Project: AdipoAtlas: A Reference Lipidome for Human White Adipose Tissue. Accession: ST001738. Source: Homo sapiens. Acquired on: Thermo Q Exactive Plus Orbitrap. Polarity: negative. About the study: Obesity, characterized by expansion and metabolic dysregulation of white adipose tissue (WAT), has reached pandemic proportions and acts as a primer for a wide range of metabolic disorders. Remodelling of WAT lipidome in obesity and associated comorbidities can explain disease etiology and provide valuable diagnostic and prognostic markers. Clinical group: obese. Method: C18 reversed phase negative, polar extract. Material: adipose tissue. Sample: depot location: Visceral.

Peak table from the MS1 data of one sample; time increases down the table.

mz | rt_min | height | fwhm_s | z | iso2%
160.976 | 26.46 | 2.3e5 | 4 | - | -
134.865 | 26.46 | 1.2e6 | 3 | - | -
323.909 | 26.48 | 5.0e4 | 126 | - | -
104.954 | 26.53 | 2.2e5 | 354 | - | -
386.939 | 26.53 | 6.9e4 | 162 | - | -
181.976 | 26.53 | 4.2e4 | 21 | - | -
160.976 | 26.54 | 2.1e5 | 5 | - | -
432.865 | 26.60 | 9.1e4 | 156 | - | -
249.964 | 26.62 | 1.7e5 | 351 | - | -
506.861 | 26.64 | 5.5e4 | 70 | - | -
197.963 | 26.65 | 1.0e5 | 162 | - | -
160.976 | 26.68 | 2.2e5 | 4 | - | -
170.944 | 26.68 | 1.3e5 | 196 | - | -
292.987 | 26.68 | 6.6e4 | 164 | - | -
502.850 | 26.69 | 7.1e4 | 156 | - | -
160.976 | 26.76 | 2.3e5 | 3 | - | -
181.976 | 26.77 | 4.3e4 | 5 | - | -
132.869 | 26.78 | 4.2e4 | 3 | - | -
510.881 | 26.80 | 4.7e5 | 158 | - | -
390.881 | 26.80 | 4.4e4 | 146 | - | -
160.976 | 26.81 | 2.3e5 | 4 | - | -
308.916 | 26.82 | 2.7e5 | 161 | - | -
500.853 | 26.83 | 9.4e4 | 154 | - | -
704.815 | 26.83 | 5.1e4 | 153 | - | -
160.976 | 26.92 | 2.0e5 | 3 | - | -
537.900 | 26.92 | 9.2e4 | 155 | - | -
662.830 | 26.92 | 4.5e4 | 131 | - | -
205.014 | 26.93 | 4.5e4 | 20 | - | -
181.976 | 26.96 | 4.2e4 | 20 | - | -
574.848 | 26.99 | 5.6e4 | 93 | - | -
395.908 | 26.99 | 4.2e4 | 89 | - | -
444.891 | 27.00 | 1.7e5 | 160 | - | -
572.852 | 27.03 | 1.5e5 | 119 | - | -
158.976 | 27.05 | 4.8e5 | 95 | - | -
100.933 | 27.05 | 2.3e5 | 159 | - | -
160.976 | 27.05 | 2.2e5 | 5 | - | -
155.874 | 27.05 | 1.1e5 | 162 | - | -
132.870 | 27.05 | 4.4e4 | 7 | - | -
116.921 | 27.06 | 4.8e4 | 37 | - | -
172.958 | 27.13 | 4.3e4 | 16 | - | -
160.976 | 27.16 | 2.4e5 | 8 | - | -
181.976 | 27.16 | 4.5e4 | 5 | - | -
360.974 | 27.16 | 6.8e4 | 162 | - | -
469.873 | 27.16 | 4.4e4 | 71 | - | -
265.875 | 27.17 | 6.2e4 | 117 | - | -
436.877 | 27.20 | 1.5e5 | 130 | - | -
776.814 | 27.20 | 5.5e4 | 89 | - | -
121.913 | 27.21 | 4.3e4 | 148 | - | -
160.976 | 27.23 | 2.2e5 | 5 | - | -
642.836 | 27.23 | 4.1e4 | 34 | - | -
401.925 | 27.23 | 1.1e5 | 159 | - | -
146.966 | 27.23 | 1.1e5 | 136 | - | -
299.919 | 27.23 | 6.4e4 | 300 | - | -
443.897 | 27.23 | 4.6e4 | 61 | - | -
160.976 | 27.29 | 2.3e5 | 8 | - | -
370.887 | 27.29 | 6.8e4 | 72 | - | -
537.860 | 27.29 | 4.0e4 | 26 | - | -
376.903 | 27.31 | 1.8e5 | 160 | - | -
438.874 | 27.32 | 5.5e4 | 99 | - | -
265.951 | 27.34 | 9.4e4 | 155 | - | -
172.941 | 27.39 | 4.9e4 | 159 | - | -
302.899 | 27.39 | 4.5e4 | 48 | - | -
205.014 | 27.40 | 4.2e4 | 27 | - | -
335.896 | 27.42 | 5.0e4 | 89 | - | -
656.885 | 27.44 | 5.0e5 | 158 | 1 | -
928.835 | 27.44 | 5.9e4 | 8 | - | -
918.806 | 27.44 | 4.3e4 | 7 | - | -
334.897 | 27.44 | 4.3e4 | 32 | - | -
708.826 | 27.45 | 7.8e4 | 103 | - | -
250.965 | 27.45 | 7.5e4 | 318 | - | -
522.914 | 27.45 | 5.9e4 | 159 | - | -
588.898 | 27.46 | 1.2e6 | 158 | 1 | 5
640.839 | 27.46 | 1.1e5 | 93 | - | -
401.885 | 27.46 | 7.6e4 | 118 | - | -
770.865 | 27.46 | 4.2e4 | 8 | - | -
536.884 | 27.47 | 2.6e5 | 155 | 1 | -
604.872 | 27.47 | 2.1e5 | 155 | 1 | -
390.892 | 27.47 | 1.4e5 | 24 | - | -
458.879 | 27.47 | 1.2e5 | 47 | - | -
333.898 | 27.47 | 1.2e5 | 64 | - | -
854.830 | 27.47 | 1.1e5 | 5 | 1 | -
402.885 | 27.47 | 9.5e4 | 111 | - | -
594.854 | 27.47 | 7.5e4 | 71 | - | -
264.934 | 27.47 | 6.2e4 | 79 | - | -
808.834 | 27.47 | 5.7e4 | 5 | - | -
514.893 | 27.48 | 9.7e5 | 72 | 1 | 4
582.881 | 27.48 | 7.3e5 | 60 | 1 | -
650.868 | 27.48 | 4.3e5 | 38 | 1 | -
718.855 | 27.48 | 2.7e5 | 13 | 1 | -
498.916 | 27.48 | 2.7e5 | 22 | 1 | -
468.896 | 27.48 | 2.3e5 | 160 | - | -
566.903 | 27.48 | 2.3e5 | 154 | 1 | -
786.843 | 27.48 | 1.6e5 | 12 | 1 | -
504.864 | 27.48 | 1.6e5 | 123 | - | -
400.909 | 27.48 | 1.4e5 | 165 | - | -
332.922 | 27.48 | 1.3e5 | 167 | - | -
672.859 | 27.48 | 1.2e5 | 23 | - | -
702.878 | 27.48 | 8.6e4 | 6 | 1 | -
740.846 | 27.48 | 8.4e4 | 18 | - | -
174.951 | 27.48 | 6.9e4 | 11 | - | -
